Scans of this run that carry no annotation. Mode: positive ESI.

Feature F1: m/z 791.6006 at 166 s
**m (5–20 %)** 157.0860	195.0810	264.1393	281.0922	432.2051	517.2953	527.7338	528.7285	529.7495	569.2629	739.3708	758.9839	762.3427	762.5721	771.0865	774.6234	786.8793
**s (> 20 %)** 263.1364	311.1309	471.1943	577.2687	577.7706	616.3028	693.3294	791.5907

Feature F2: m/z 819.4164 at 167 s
**m (5–20 %)** 197.1167	203.0523	226.0427	254.1510	280.1457	288.1546	367.1700	372.7271	420.9313	465.9324	471.2076	527.7485	528.1239	553.2838	563.2621	577.7645	628.8845	644.0277	694.8337	707.9017	722.9734	731.2001	748.2933	793.3945	803.3923	814.4248
**s (> 20 %)** 263.1344	819.4099

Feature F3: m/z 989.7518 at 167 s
**m (5–20 %)** 286.9348	311.1345	347.0240	376.1292	415.1011	479.2101	480.1785	484.8908	514.7162	518.8210	546.8367	616.2777	733.3784	736.6701	741.7310	741.8044	759.1053	838.8004	846.8579	848.6676	849.7639	853.6914	889.9470	910.8275	923.7024	930.7418	953.8189
**s (> 20 %)** 989.7386

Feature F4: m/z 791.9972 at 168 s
**m (5–20 %)** 136.0767	263.1339	275.0897	421.6963	421.7457	470.1978	488.5647	547.0914	577.7755	649.2945	699.6258	705.3448	728.8518	732.3159	757.7014	763.1889	763.7656	770.1974	780.7551	788.8597	789.4480
**s (> 20 %)** 577.2635	792.0000

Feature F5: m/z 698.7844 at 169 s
**m (5–20 %)** 238.0742	240.1316	268.1174	280.1303	350.1244	370.7892	457.7435	506.1454	525.0905	528.2607	539.9091	541.0983	556.2173	563.3341	614.2526	636.7436	645.7501	646.2624	655.2513	672.5648	677.8334	681.6102	682.9987	692.2552
**s (> 20 %)** 120.0795	177.0840	324.1552	644.0103

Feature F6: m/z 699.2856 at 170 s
**m (5–20 %)** 211.0420	266.0756	266.8764	268.1366	327.0987	350.1086	361.9958	367.9695	384.1118	446.9141	466.8010	502.7339	536.7226	540.1180	559.0431	564.8329	576.9963	638.9442	643.2353	643.9447	651.3120	656.6719	696.5864
**s (> 20 %)** 644.0095

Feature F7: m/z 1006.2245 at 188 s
**w (≤ 5 %)** 338.8896	463.0879	762.8877	802.8811	815.7155	883.3697
**m (5–20 %)** 216.1021	216.9288	269.1846	385.1963	441.8377	520.7714	523.9684	594.7886	645.0094	672.9404	708.6141	716.7441	777.8019	791.7562	835.6205	855.9183	858.7489	902.6752	906.3528	950.6971	980.3536
**s (> 20 %)** 644.0087

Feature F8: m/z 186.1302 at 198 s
**m (5–20 %)** 75.0256	84.9575	95.0915	98.9827	100.0699	128.0907	128.9496	182.1239
**s (> 20 %)** 127.0918	145.1029	163.1133	164.1183	181.1250	186.1332

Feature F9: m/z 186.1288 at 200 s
**w (≤ 5 %)** 125.9822
**m (5–20 %)** 77.0036	93.0368	120.9047	143.9945	151.0233	164.1112	181.1274
**s (> 20 %)** 75.0207	127.0937	145.1014	163.1123

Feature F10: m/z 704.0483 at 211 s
**w (≤ 5 %)** 260.9757	513.2638	559.0109	583.8227	645.0087	676.2928	684.6694
**m (5–20 %)** 128.9522	320.8071	350.8413	376.9467	451.1279	463.1719	496.7261	518.8394	530.7419	534.1995	544.9717	569.0736	598.9790	601.1740	607.1956	634.9845	646.0096	653.0876	654.2284
**s (> 20 %)** 644.0112

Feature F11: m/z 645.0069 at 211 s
**s (> 20 %)** 220.9977	259.1939	299.1366	313.1046	326.9324	346.8310	362.9743	417.3374	431.1350	437.7416	463.1004	482.8070	484.9023	487.9521	488.8114	505.8836	510.9807	511.9663	518.0471	518.9268	547.2584	576.9671	594.7506	603.2902	622.9258	645.0124

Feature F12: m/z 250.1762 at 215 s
**w (≤ 5 %)** 208.2648
**m (5–20 %)** 80.9457	191.0198	203.0934	208.0656	208.1284	224.9464
**s (> 20 %)** 250.1781

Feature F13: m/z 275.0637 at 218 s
**w (≤ 5 %)** 152.1488
**s (> 20 %)** 275.0653

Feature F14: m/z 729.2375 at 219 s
**w (≤ 5 %)** 269.0463	323.0774
**m (5–20 %)** 500.1461	519.1593
**s (> 20 %)** 499.1415	517.1537	518.1561

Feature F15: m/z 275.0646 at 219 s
**w (≤ 5 %)** 97.0981	159.0728
**s (> 20 %)** 275.0663

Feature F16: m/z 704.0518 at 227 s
**w (≤ 5 %)** 82.9421	185.9869	489.8567	582.0524	602.9999	604.1927	622.0370	643.9184	654.7429	679.0159
**m (5–20 %)** 83.0176	275.0676	406.9912	502.9544	523.7463	544.8558	562.9559	575.0275	618.9100	637.5790	638.7820	640.0020	643.8510	644.0770	646.0287	661.1667
**s (> 20 %)** 644.0129	645.0198

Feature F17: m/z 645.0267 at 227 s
**s (> 20 %)** 83.0197	197.0302	207.9623	272.8735	384.9695	405.2563	427.0027	444.8091	449.9627	450.7298	461.2761	477.7875	482.7040	502.8744	517.0142	521.7659	522.1642	536.8220	539.9712	540.8075	544.4641	552.9876	565.9572	597.9989	599.1564	606.2341	607.1328	637.0124

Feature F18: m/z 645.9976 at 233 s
**m (5–20 %)** 128.9512	228.9686	250.9384	331.2023	332.2223	336.8314	347.1406	371.0677	376.7354	382.9271	402.1079	448.7629	468.7840	502.7384	525.0802	538.9752	550.9915	561.0096	569.0081	579.2521	643.6950	643.9340
**s (> 20 %)** 522.8857	644.0121

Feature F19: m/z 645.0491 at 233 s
**s (> 20 %)** 179.1181	227.0925	270.0714	315.0210	350.8397	440.1085	462.9413	464.8923	470.8640	478.9909	491.2721	510.8449	519.6718	558.7723	566.9435	602.9604

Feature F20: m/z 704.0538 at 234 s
**m (5–20 %)** 80.9458	178.9444	296.8061	465.1380	491.9001	503.0719	536.8735	544.1980	554.8610	559.0051	560.7383	582.6689	584.9659	593.7563	602.0262	621.0714	637.4931	645.0042	645.0726	646.0082	660.1640	660.8453
**s (> 20 %)** 644.0098

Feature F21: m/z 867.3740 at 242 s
**w (≤ 5 %)** 186.0729	280.9541	300.1218	309.0053	309.2072	386.9131	550.2606	603.5793	612.9155	618.6797	628.6140	696.1459	803.9561	805.1500	819.8971	823.3121	833.1028
**m (5–20 %)** 210.9661	380.8090	437.1898	440.9085	455.1802	632.3521	651.0033	702.9044	800.0125
**s (> 20 %)** 453.1682	454.1743

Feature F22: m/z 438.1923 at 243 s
**m (5–20 %)** 238.9641	333.8538	363.1420	365.0601	408.8898	436.2738
**s (> 20 %)** 80.9455	82.9423	240.0268	393.8909	409.2872	438.1951

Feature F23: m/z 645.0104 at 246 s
**s (> 20 %)** 224.0225	228.1506	260.9414	265.0985	346.8977	383.9138	396.9421	434.8692	460.8749	466.8002	469.9324	480.0011	481.0635	486.8395	518.7180	529.2291	539.7691	541.1112	541.9608	570.9242	582.9675	587.1246	604.9820	611.3228	641.3228	641.8701

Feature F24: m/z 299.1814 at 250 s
**w (≤ 5 %)** 95.0829	196.9047	211.1246	239.1629	253.1712
**m (5–20 %)** 242.9469	282.2801	283.1882
**s (> 20 %)** 299.1809

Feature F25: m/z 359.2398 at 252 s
**w (≤ 5 %)** 339.2296	356.7098
**m (5–20 %)** 80.9425	182.0760	201.0461	231.9656	317.0943	330.1433	341.1945
**s (> 20 %)** 359.2363

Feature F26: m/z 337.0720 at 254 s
**w (≤ 5 %)** 276.9454	292.8955
**m (5–20 %)** 80.9513	160.1193	245.0159	282.1606	319.1957
**s (> 20 %)** 335.2156	337.0724

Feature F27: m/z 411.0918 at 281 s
**w (≤ 5 %)** 314.1473	373.2723
**m (5–20 %)** 123.1154	128.9505	136.0497	168.0200	171.0022	184.9757	219.0963	302.9250	313.2773	345.2359	348.2162	364.4164	366.0240	371.1576	393.3139	395.2016
**s (> 20 %)** 411.0968

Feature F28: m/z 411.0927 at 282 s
**w (≤ 5 %)** 301.2511
**m (5–20 %)** 83.0204	149.1337	204.1288	230.8958	244.9053	293.1344	371.2143	400.4454
**s (> 20 %)** 411.0932

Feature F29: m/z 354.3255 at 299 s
**m (5–20 %)** 77.0049	89.0434	97.0991	101.0405	113.0789	121.0647	123.0658	131.0914	143.0873	147.0805	153.1667	156.9143	167.1841	251.2475	254.2875	266.1732	293.1702	303.8400	308.2047	311.2765	314.7221	332.3100	333.2906	350.3195
**s (> 20 %)** 99.0619	313.2910	331.3022	354.3203

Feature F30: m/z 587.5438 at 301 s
**w (≤ 5 %)** 144.0500	347.1338	378.7679	450.3181	552.3021
**m (5–20 %)** 96.9212	218.9282	281.9415	287.1674	311.2605	340.1053	397.1045	397.1725	422.2302	467.2941	473.1755	525.3358	549.2370	549.2792	551.2669	553.2155	565.9003	574.5178	585.2601	585.4249
**s (> 20 %)** 587.5526

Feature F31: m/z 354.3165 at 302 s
**m (5–20 %)** 75.0238	77.0007	97.0485	99.0599	114.0776	122.0685	129.0845	131.0870	143.0882	149.1003	188.0220	191.1449	230.1370	249.1682	261.2246	286.8522	289.2631	293.2470	295.2792
**s (> 20 %)** 95.0154	111.1169	117.0716	311.2747	313.2891	331.3011	332.3035	349.3065	354.3167

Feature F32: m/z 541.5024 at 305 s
**w (≤ 5 %)** 206.8958	353.2847	360.7572	465.3094	485.1086	508.2734
**m (5–20 %)** 80.9389	201.1229	217.1982	232.9739	283.2241	305.9022	338.8686	370.1389	382.9352	409.1425	480.1399	482.3748	486.1217	487.3333	502.1972	506.2570	517.1254	523.2910	523.4790	538.5420	539.2792
**s (> 20 %)** 541.5055

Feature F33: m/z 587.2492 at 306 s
**s (> 20 %)** 80.9473	171.0865	216.9280	225.1034	243.0411	244.8416	299.1472	300.1411	300.1855	302.1253	303.1255	316.8227	351.2046	376.7222	381.2934	417.2969	431.2321	490.8721	495.2555	502.7129	517.1582	525.3002	548.3266	553.3200	555.3512	563.1987	573.2476	585.4447

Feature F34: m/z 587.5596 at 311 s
**s (> 20 %)** 102.9654	177.8611	196.8639	212.8574	234.8453	254.8228	261.1495	263.8707	266.8492	268.9357	281.9293	286.1739	327.2433	353.2628	365.3244	459.2974	472.8001	486.8212	489.1986	500.6904	527.1122	530.4615	530.7255	545.1548	547.4243	551.3304	584.2591	585.2773

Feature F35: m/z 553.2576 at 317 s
**w (≤ 5 %)** 136.0480	221.1085	238.9364	266.7782	275.1257	302.8355	304.9666	325.0120	378.2809	389.9681	406.9722	435.3938	507.7203	515.3250	515.3620	519.2898	526.1791	530.3125	535.4634	536.3316	551.3752	551.4617
**m (5–20 %)** 223.0666	491.4059	550.6331	551.1219	551.6409
**s (> 20 %)** 553.2545

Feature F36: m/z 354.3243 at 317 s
**m (5–20 %)** 77.0042	77.0233	97.0461	97.0992	99.0604	99.0810	101.0572	103.0565	107.0498	113.0819	114.0650	117.0714	121.0722	125.1312	131.0862	133.0985	137.0972	147.0839	212.2035	234.0810	253.2827	257.2226	295.2817	301.2918	332.2925
**s (> 20 %)** 313.2931	331.3021	354.3195

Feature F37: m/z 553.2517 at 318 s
**m (5–20 %)** 152.0443	189.1108	206.1582	296.3370	329.2839	333.9652	353.2687	354.9705	355.1482	361.2285	377.2323	383.9170	393.2620	412.8360	437.1883	469.1845	476.1078	495.7564	511.3036	517.2508	518.8750	537.2836	550.4288	551.2932	551.3247
**s (> 20 %)** 550.6239	551.6367	553.2480

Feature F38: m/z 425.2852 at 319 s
**w (≤ 5 %)** 290.9371	423.2049
**m (5–20 %)** 249.1438	308.1176	315.1223	336.3208	361.8524	368.2234	383.8749	388.9281	391.3521	417.7092
**s (> 20 %)** 425.2885

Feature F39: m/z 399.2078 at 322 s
**m (5–20 %)** 107.9505	184.0677	217.0823	237.1076	247.2431	275.1266	287.1275	320.8593	357.9960	379.3091	388.7523
**s (> 20 %)** 399.2071

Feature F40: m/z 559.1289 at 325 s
**m (5–20 %)** 161.1309	184.0725	191.0235	223.0636	254.2504	260.1982	268.9968	298.0901	301.2152	302.8101	326.7697	339.2445	346.7961	356.0609	357.0860	367.8002	372.1071	384.7879	401.0984	401.9526	403.9565	439.7858	521.3281	525.3581	540.5734	556.3275	557.4239
**s (> 20 %)** 559.1299

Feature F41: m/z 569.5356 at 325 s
**w (≤ 5 %)** 117.0358	244.8492	245.2254	255.2416	282.2752	282.3308	303.1523	309.3267	312.7650	331.3035	341.6664	515.2935
**m (5–20 %)** 139.1449	173.0757	199.1438	281.2904	282.3049	283.2846	310.3074	332.3077	343.2238	381.1736	502.7155	533.0388	566.5292	566.5682	567.3903
**s (> 20 %)** 569.5315

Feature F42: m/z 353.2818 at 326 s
**m (5–20 %)** 75.9436	79.0256	95.0162	99.0467	99.0651	103.0554	111.0595	113.0414	155.1231	174.9867	181.0434	213.0784	215.0621	229.0683	238.1143	283.2424	285.0073	295.2772	324.3182	331.2130	331.2527	331.8244	333.3081	351.1205
**s (> 20 %)** 117.0703	147.0804	313.2863	331.3047

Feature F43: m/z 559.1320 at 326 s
**w (≤ 5 %)** 209.0217	225.0661	227.0450	263.2487	281.0458	283.0480	302.2045	302.2260	325.2590	356.0738	357.0316	357.0795	359.0599	362.1592	372.1089	405.9236	496.9619	516.2992	516.7961	538.4271	556.2659	557.3817
**m (5–20 %)** 80.9472	223.0677	299.0669	519.2505
**s (> 20 %)** 301.2074	559.1313

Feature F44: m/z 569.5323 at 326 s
**w (≤ 5 %)** 151.0973	237.0788	243.2015	255.2384	277.8129	281.2865	282.2946	283.2773	289.1522	299.3065	300.3069	310.3304	311.3129	312.7448	312.8355	313.2933	363.2458	461.7045	488.2910	521.1210	523.3019	524.9522	552.5177	553.5111	567.4128
**m (5–20 %)** 551.5220	566.5741
**s (> 20 %)** 569.5331

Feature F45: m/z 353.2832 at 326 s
**m (5–20 %)** 81.0711	113.0730	115.0385	115.0526	117.0665	118.0738	129.0695	139.0931	149.1308	160.1186	167.0372	177.1652	181.0959	181.1946	183.2085	203.0212	220.0238	227.2045	265.1426	295.2654	300.7635	307.1190	333.3055	349.3094	351.1782
**s (> 20 %)** 313.2972	331.3018	332.3077

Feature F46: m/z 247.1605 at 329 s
**w (≤ 5 %)** 77.0516	203.1491
**m (5–20 %)** 125.0883	148.0838	165.1096	167.9787	187.0084	228.2283
**s (> 20 %)** 124.0869

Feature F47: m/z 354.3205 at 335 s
**m (5–20 %)** 75.0259	97.0480	97.1022	111.1143	113.0760	123.1203	127.0912	129.0694	131.0894	145.0832	147.0825	158.9643	162.1401	183.1624	200.1524	215.1369	312.2699	314.2929	329.2940	330.6708	332.3055	333.3065	333.3694	351.8325
**s (> 20 %)** 313.2903	331.3021	349.3123	354.3183

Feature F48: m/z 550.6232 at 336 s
**w (≤ 5 %)** 275.9312	298.3464	323.1624	441.3551	547.4046	548.3726
**m (5–20 %)** 237.0797	248.8991	324.1435	356.0773	369.3555	381.2954	383.3134	395.2903	427.8833	433.2505	446.7163	490.2905	500.4229	535.9244	547.3280	548.6039
**s (> 20 %)** 550.6285

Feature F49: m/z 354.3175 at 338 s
**m (5–20 %)** 77.0058	78.9990	85.1017	99.0668	101.0414	127.0909	131.0830	143.0920	147.0818	153.0980	221.0628	225.2606	230.1378	284.8201	296.2812	298.1659	312.0778	315.2893	339.3527	349.3086	350.3118	352.3726
**s (> 20 %)** 117.0731	313.2902	314.2948	331.2991	332.3011	354.3179

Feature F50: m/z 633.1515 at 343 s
**w (≤ 5 %)** 281.0600	290.2000	380.9623	389.1500	415.2436	448.1315	588.2271	629.2298	629.4749	630.4232
**m (5–20 %)** 124.0421	220.8393	242.8429	332.0936	356.0755	371.0980	373.0994	374.2915	393.2179	422.7716	443.1978	447.3068	496.2964	545.2954	585.1603	587.4963	630.2362
**s (> 20 %)** 633.1482

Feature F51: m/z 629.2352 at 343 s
**m (5–20 %)** 83.9106	151.1424	189.0905	207.0294	263.1698	281.0544	343.0983	374.2264	381.2842	383.3460	413.7965	426.0391	445.1353	446.1307	473.2087	495.3630	549.3225
**s (> 20 %)** 223.0595	285.0056	299.0621	331.0985	355.0676	356.0674	357.0679	358.0680	359.0237	371.0994	372.1017

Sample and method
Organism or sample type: Homo sapiens
MS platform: maXis
Preparation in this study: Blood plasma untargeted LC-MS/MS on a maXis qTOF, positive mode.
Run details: method: LC-MS/MS positive mode maXis; material: blood plasma; clinical group: after antibiotics; time: 005 min after dosing; treatment: probe drugs (omeprazole, dextromethorphan, caffeine, midazolam)
Dataset: INN - Drug Metabolism Blood
